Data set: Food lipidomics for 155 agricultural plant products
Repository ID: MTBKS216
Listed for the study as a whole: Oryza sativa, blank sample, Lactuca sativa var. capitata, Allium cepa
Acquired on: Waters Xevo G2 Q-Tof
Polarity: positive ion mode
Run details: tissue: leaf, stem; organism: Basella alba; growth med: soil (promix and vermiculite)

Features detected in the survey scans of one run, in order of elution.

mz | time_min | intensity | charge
659.465 | 2.53 | 4.8e2 | -
270.281 | 2.53 | 3.7e2 | -
170.127 | 2.55 | 7.1e2 | -
690.514 | 2.55 | 5.8e2 | -
602.313 | 2.55 | 4.4e2 | -
508.352 | 2.55 | 3.3e2 | -
654.439 | 2.56 | 1.1e3 | -
678.468 | 2.56 | 1.0e3 | -
270.275 | 2.56 | 7.6e2 | -
722.511 | 2.56 | 6.1e2 | -
271.275 | 2.56 | 5.5e2 | -
167.108 | 2.58 | 1.0e3 | -
802.520 | 2.58 | 8.6e2 | -
636.419 | 2.58 | 8.2e2 | -
128.105 | 2.58 | 4.9e2 | -
582.401 | 2.58 | 3.9e2 | -
1055.542 | 2.58 | 3.5e2 | -
349.259 | 2.58 | 3.2e2 | -
789.513 | 2.60 | 1.4e3 | -
627.450 | 2.60 | 8.6e2 | -
415.290 | 2.60 | 7.3e2 | -
357.303 | 2.60 | 7.1e2 | -
169.135 | 2.60 | 6.3e2 | -
339.284 | 2.60 | 5.7e2 | -
627.465 | 2.60 | 5.3e2 | -
221.151 | 2.60 | 3.5e2 | -
845.502 | 2.63 | 1.3e3 | -
1077.227 | 2.63 | 1.1e3 | 3
865.564 | 2.63 | 5.4e2 | -
111.092 | 2.63 | 4.0e2 | -
569.420 | 2.63 | 3.1e2 | -
866.579 | 2.65 | 8.0e2 | -
391.277 | 2.65 | 5.4e2 | -
627.480 | 2.65 | 3.7e2 | -
188.957 | 2.66 | 7.9e2 | -
643.456 | 2.66 | 3.4e2 | -
821.554 | 2.68 | 1.2e3 | -
856.549 | 2.68 | 6.9e2 | -
846.481 | 2.68 | 5.0e2 | -
391.288 | 2.68 | 3.9e2 | -
